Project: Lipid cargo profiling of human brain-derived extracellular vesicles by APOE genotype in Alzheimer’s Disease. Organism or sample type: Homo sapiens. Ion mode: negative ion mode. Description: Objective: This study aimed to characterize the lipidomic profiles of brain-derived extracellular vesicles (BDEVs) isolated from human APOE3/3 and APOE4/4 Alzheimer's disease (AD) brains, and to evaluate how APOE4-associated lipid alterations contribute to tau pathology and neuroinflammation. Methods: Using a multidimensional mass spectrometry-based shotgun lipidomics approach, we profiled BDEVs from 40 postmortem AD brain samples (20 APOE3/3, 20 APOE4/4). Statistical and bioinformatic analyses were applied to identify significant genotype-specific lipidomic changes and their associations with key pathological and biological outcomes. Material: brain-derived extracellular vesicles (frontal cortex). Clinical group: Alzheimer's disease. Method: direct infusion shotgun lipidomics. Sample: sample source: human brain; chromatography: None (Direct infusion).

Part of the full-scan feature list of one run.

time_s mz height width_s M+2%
75 783.538 3.6e4 4 -
76 883.518 7.4e4 6 -
76 812.510 7.2e4 21 -
76 870.552 7.2e4 7 -
76 779.545 5.9e4 19 -
76 682.396 5.4e4 13 -
76 772.521 5.4e4 5 -
76 858.626 5.3e4 10 -
76 729.565 5.1e4 9 -
76 603.477 5.0e4 4 -
76 669.298 4.3e4 7 -
76 841.538 3.8e4 3 -
76 670.593 7.9e4 10 -
76 842.629 6.6e4 8 -
77 912.526 6.3e4 10 -
77 872.844 5.7e4 3 -
77 703.508 4.8e4 4 -
77 813.586 4.4e4 7 -
77 563.337 3.7e4 6 -
77 630.209 3.6e4 7 -
78 973.786 5.7e4 4 -
78 851.640 4.5e4 5 -
78 727.475 4.5e4 3 -
78 823.568 3.9e4 6 -
78 818.491 3.5e4 3 -
79 810.495 3.8e4 6 -
79 850.649 3.6e4 4 -
79 676.951 3.3e4 6 -
79 940.832 3.2e4 4 -
80 710.954 3.0e4 4 -
80 773.555 3.9e4 5 -
82 968.947 3.5e4 6 -
83 617.949 4.8e4 9 -
83 740.014 4.6e4 6 -
83 562.590 4.4e4 8 -
83 606.380 4.2e4 7 -
83 728.515 3.9e4 4 -
83 700.991 3.3e4 3 -
83 843.521 3.3e4 5 -
83 565.335 3.0e4 6 -
83 769.520 2.8e4 5 -
84 557.322 3.9e4 6 -
85 776.946 6.4e4 7 -
85 634.950 5.1e4 10 -
85 715.509 4.6e4 4 -
85 590.953 4.3e4 5 -
85 709.946 4.3e4 12 -
85 842.936 4.2e4 6 -
85 580.364 4.0e4 5 -
85 740.483 3.7e4 3 -
85 558.315 3.6e4 6 -
88 811.571 7.6e4 23 -
88 873.681 7.1e4 10 -
88 883.518 6.7e4 4 -
88 805.523 6.4e4 4 -
88 631.510 6.4e4 4 -
88 868.609 6.2e4 2 -
88 830.520 6.0e4 6 -
88 795.574 5.7e4 5 -
88 806.573 5.4e4 8 -
88 727.494 5.3e4 4 -
88 930.502 4.7e4 12 -
88 828.543 4.6e4 9 -
88 856.501 4.0e4 11 -
88 841.505 3.9e4 4 -
88 588.332 3.5e4 12 -
88 881.522 5.7e4 14 -
88 584.301 5.5e4 9 -
88 861.663 5.4e4 3 -
88 669.299 5.3e4 6 -
88 947.516 5.0e4 6 -
89 674.486 7.4e4 13 -
89 699.982 6.8e4 32 -
89 854.557 5.3e4 4 -
89 560.300 4.8e4 4 -
89 805.544 4.5e4 4 -
89 797.535 4.4e4 3 -
89 718.395 4.4e4 12 -
89 817.506 4.2e4 6 -
89 664.385 3.2e4 10 -
89 780.570 6.5e4 7 -
89 868.538 5.9e4 4 -
89 742.942 5.6e4 10 -
89 626.953 5.4e4 6 -
89 736.489 5.3e4 19 -
89 664.349 5.1e4 4 -
89 765.529 4.8e4 6 -
89 634.374 4.6e4 6 -
89 690.947 4.6e4 11 -
89 896.568 4.6e4 4 -
89 684.947 3.8e4 4 -
89 781.524 3.5e4 5 -
89 585.436 3.5e4 5 -
90 592.950 6.5e4 21 -
90 828.579 5.7e4 9 -
90 676.951 5.5e4 5 -
90 622.338 5.3e4 18 -
90 828.506 4.7e4 6 -
90 903.609 4.2e4 5 -
90 838.526 3.9e4 6 -
90 732.412 3.6e4 5 -
90 648.390 3.4e4 5 -
92 822.564 7.8e4 13 -
92 842.935 4.5e4 4 -
93 620.358 5.9e4 49 -
93 860.595 4.4e4 4 -
93 736.990 5.5e4 7 -
93 848.511 4.5e4 5 -
94 875.614 3.9e4 4 -
94 870.517 7.2e4 14 -
94 692.380 5.6e4 38 -
94 643.556 5.1e4 12 -
94 827.565 4.6e4 16 -
95 755.544 5.0e4 35 -
95 703.509 4.1e4 5 -
95 618.342 3.6e4 3 -
95 935.671 4.6e4 5 -
96 700.487 6.3e4 22 -
96 806.550 6.3e4 11 -
96 728.527 6.2e4 6 -
96 806.572 6.1e4 22 -
96 973.787 6.1e4 5 -
96 901.630 5.2e4 25 -
96 883.519 5.2e4 6 -
96 655.565 5.1e4 9 -
96 653.303 4.4e4 8 -
96 603.477 4.3e4 6 -
96 697.612 4.2e4 12 -
96 863.614 4.2e4 9 -
96 843.634 4.1e4 8 -
96 772.520 6.9e4 8 -
96 861.664 6.3e4 24 -
96 752.502 6.0e4 13 -
96 668.577 6.0e4 35 -
96 943.806 5.8e4 6 -
96 818.550 5.8e4 7 -
96 686.271 5.7e4 10 -
96 727.476 5.5e4 9 -
96 930.637 5.5e4 9 -
96 841.506 5.3e4 5 -
96 968.947 5.0e4 9 -
96 664.349 5.0e4 8 -
96 836.622 4.9e4 9 -
96 805.523 4.7e4 5 -
96 868.609 4.7e4 17 -
96 614.529 4.3e4 6 -
96 563.337 4.2e4 5 -
96 682.510 4.1e4 9 -
97 865.579 7.7e4 21 -
97 796.518 7.5e4 10 -
97 826.562 7.3e4 16 -
97 560.592 6.6e4 16 -
97 630.209 6.5e4 18 -
97 727.494 6.4e4 13 -
97 626.953 6.2e4 5 -
97 624.956 6.1e4 14 -
97 710.624 5.9e4 12 -
97 845.613 5.7e4 6 -
97 854.557 5.5e4 13 -
97 827.523 5.3e4 13 -
97 752.562 5.3e4 12 -
97 779.545 5.2e4 7 -
97 918.543 5.1e4 13 -
97 845.539 5.0e4 18 -
97 842.552 4.8e4 17 -
97 869.539 4.3e4 5 -
97 781.523 5.0e4 7 -
97 745.524 4.8e4 6 -
97 552.274 4.5e4 7 -
97 756.520 4.2e4 14 -
98 674.369 7.8e4 19 -
98 918.666 7.2e4 15 -
98 807.504 6.7e4 17 -
98 581.330 5.9e4 32 -
98 591.405 5.5e4 6 -
98 856.500 5.5e4 14 -
98 676.385 5.4e4 16 -
98 817.506 5.1e4 9 -
98 875.614 5.0e4 2 -
98 795.599 4.8e4 9 -
98 799.534 4.7e4 4 -
98 950.535 4.2e4 6 -
98 832.646 3.9e4 5 -
98 795.574 3.6e4 5 -
98 804.542 7.2e4 15 -
98 637.357 5.8e4 17 -
98 634.338 5.8e4 62 -
98 654.365 4.9e4 10 -
98 648.353 4.7e4 6 -
98 599.322 4.6e4 9 -
98 597.430 4.2e4 3 -
98 570.467 3.9e4 8 -
99 795.520 7.8e4 9 -
99 872.844 5.2e4 9 -
100 703.522 6.4e4 26 -
100 740.013 5.6e4 5 -
100 726.949 4.9e4 8 -
100 728.526 7.6e4 7 -
100 594.380 5.7e4 21 -
100 810.495 5.6e4 12 -
100 746.514 5.6e4 15 -
100 710.954 5.3e4 4 -
103 769.574 3.3e4 4 -
103 655.565 3.1e4 3 -
103 562.589 4.3e4 7 -
103 694.959 3.7e4 5 -
104 965.563 7.1e4 28 -
104 699.982 6.9e4 9 -
104 846.531 5.8e4 5 -
104 721.505 5.2e4 15 -
104 875.680 3.7e4 4 -
104 841.539 3.8e4 3 -
105 896.495 7.8e4 14 -
105 608.322 7.7e4 14 -
105 872.532 6.6e4 7 -
105 798.564 6.2e4 9 -
105 935.672 5.9e4 3 -
105 821.632 5.8e4 4 -
105 631.509 5.4e4 14 -
105 565.335 5.3e4 5 -
105 745.524 5.0e4 4 -
105 727.530 5.0e4 4 -
105 860.535 4.9e4 6 -
105 781.523 4.9e4 5 -
105 558.315 4.4e4 5 -
105 654.364 4.3e4 5 -
105 850.649 4.2e4 9 -
105 732.411 4.2e4 7 -
105 752.502 5.5e4 4 -
105 795.599 4.9e4 5 -
105 851.641 4.4e4 16 -
105 781.538 4.1e4 4 -
105 763.528 3.9e4 5 -
105 823.568 3.8e4 4 -
106 792.940 4.8e4 15 -
106 589.499 4.6e4 23 -
106 660.956 4.3e4 16 -
106 634.950 3.6e4 6 -
106 776.964 3.0e4 3 -
107 742.942 4.5e4 9 -
107 886.510 4.4e4 3 -
107 940.832 3.6e4 5 -
108 660.555 4.6e4 4 -
108 894.947 3.9e4 9 -
108 630.552 3.1e4 5 -
109 727.475 3.7e4 6 -
110 736.489 5.7e4 3 -
110 896.568 4.8e4 9 -
110 643.556 4.7e4 10 -
110 728.525 4.0e4 3 -
110 841.506 3.5e4 7 -
110 694.958 3.5e4 5 -
110 630.208 3.1e4 3 -
110 737.511 3.0e4 4 -
110 718.395 4.4e4 4 -
110 772.518 3.4e4 4 -
111 742.499 6.1e4 8 -
111 828.505 4.2e4 9 -
111 659.540 4.0e4 4 -
111 799.534 3.3e4 5 -
111 692.945 4.9e4 7 -
111 686.605 4.2e4 4 -
111 844.949 4.0e4 7 -
112 780.570 6.0e4 18 -
112 875.679 3.9e4 10 -
113 732.411 4.0e4 5 -
113 826.558 7.1e4 12 -
113 930.502 4.6e4 14 -
114 780.534 7.5e4 12 -
114 773.555 5.5e4 22 -
114 847.665 4.4e4 6 -
114 745.524 4.2e4 4 -
114 659.949 4.2e4 9 -
114 950.535 4.1e4 6 -
114 943.806 4.0e4 7 -
114 585.436 3.3e4 3 -
114 660.555 5.0e4 13 -
114 606.379 5.0e4 9 -
114 558.315 4.9e4 10 -
114 805.523 4.7e4 20 -
114 883.519 4.4e4 13 -
114 622.337 4.2e4 3 -
114 841.540 3.5e4 5 -
115 867.523 7.6e4 3 -
115 808.529 5.8e4 15 -
115 838.526 5.6e4 22 -
115 709.946 4.7e4 5 -
115 940.832 4.1e4 7 -
115 886.511 3.4e4 5 -
116 872.532 3.9e4 9 -
116 654.364 4.9e4 11 -
117 678.400 6.8e4 32 -
117 830.554 6.1e4 14 -
117 637.356 6.0e4 9 -
117 850.649 6.0e4 4 -
117 576.955 5.8e4 18 -
117 736.990 5.7e4 14 -
117 682.396 5.5e4 7 -
117 648.353 5.2e4 5 -
117 614.530 5.0e4 12 -
117 603.477 4.9e4 20 -
117 901.629 4.7e4 9 -
117 620.358 4.5e4 4 -
117 594.380 4.4e4 3 -
117 624.955 4.4e4 6 -
117 664.349 4.4e4 9 -
117 700.989 4.4e4 6 -
117 565.335 4.1e4 7 -
118 742.499 7.7e4 4 -
118 770.954 6.6e4 15 -
118 658.240 6.5e4 4 -
118 805.504 5.9e4 35 -
118 699.982 5.9e4 5 -
118 678.364 5.4e4 4 -
118 845.539 5.1e4 9 -
118 638.369 4.6e4 15 -
118 669.298 4.3e4 6 -
118 763.528 4.2e4 9 -
118 810.494 4.1e4 3 -
118 703.508 7.0e4 12 -
118 710.624 6.9e4 5 -
118 904.952 5.1e4 10 -
118 788.584 5.0e4 10 -
118 843.522 4.9e4 4 -
118 574.958 4.9e4 13 -
118 578.276 4.8e4 5 -
118 580.965 4.8e4 19 -
118 832.646 4.7e4 6 -
118 863.614 4.5e4 3 -
118 557.321 4.5e4 3 -
118 783.538 4.1e4 7 -
118 697.612 4.1e4 8 -
118 634.950 4.0e4 4 -
118 772.518 3.9e4 6 -
119 827.493 4.2e4 4 -
119 653.303 3.9e4 6 -
120 860.676 4.5e4 15 -
120 827.565 3.1e4 4 -
122 752.562 6.6e4 4 -
122 752.502 5.4e4 17 -
122 818.550 4.9e4 12 -
122 934.945 4.7e4 4 -
122 823.567 4.3e4 4 -
122 844.949 4.2e4 5 -
122 826.559 7.3e4 6 -
122 681.580 6.6e4 5 -
122 873.681 6.4e4 27 -
122 795.599 6.0e4 33 -
122 821.633 6.0e4 10 -
122 778.519 5.7e4 9 -
122 763.571 5.5e4 4 -
122 765.528 5.4e4 9 -
122 851.641 5.0e4 3 -
122 742.942 4.9e4 12 -
122 658.573 4.8e4 13 -
122 896.568 4.7e4 6 -
122 631.509 4.4e4 13 -
122 841.539 4.4e4 8 -
122 848.658 4.4e4 3 -
122 904.951 4.2e4 8 -
123 701.496 7.2e4 5 -
123 715.005 7.1e4 6 -
123 694.476 7.0e4 23 -
123 736.489 6.3e4 4 -
123 643.556 5.1e4 10 -
123 669.298 4.9e4 4 -
123 585.436 4.8e4 8 -
123 828.578 4.7e4 18 -
123 622.337 4.4e4 4 -
123 718.396 5.6e4 4 -
123 700.487 4.7e4 3 -
123 894.946 3.7e4 10 -
123 817.506 3.3e4 6 -
124 574.958 3.5e4 4 -
125 781.539 4.0e4 8 -
125 614.530 3.8e4 6 -
125 974.791 4.1e4 5 -
126 947.516 5.3e4 26 -
126 877.511 3.7e4 4 -
126 728.526 7.0e4 10 -
126 872.531 6.8e4 3 -
126 763.512 5.2e4 8 -
126 676.385 4.9e4 15 -
126 606.379 4.7e4 2 -
126 664.384 4.4e4 5 -
126 823.567 4.2e4 5 -
126 754.577 4.2e4 3 -
126 636.389 4.2e4 6 -
126 727.475 4.1e4 3 -
126 815.529 4.1e4 4 -
126 557.322 3.8e4 4 -
126 824.474 3.8e4 4 -
126 810.494 3.3e4 4 -
127 740.013 5.4e4 18 -
127 692.945 5.2e4 12 -
127 637.356 5.0e4 5 -
127 682.395 4.4e4 6 -
129 742.942 3.7e4 3 -
129 886.512 3.5e4 6 -
130 830.593 2.9e4 4 -
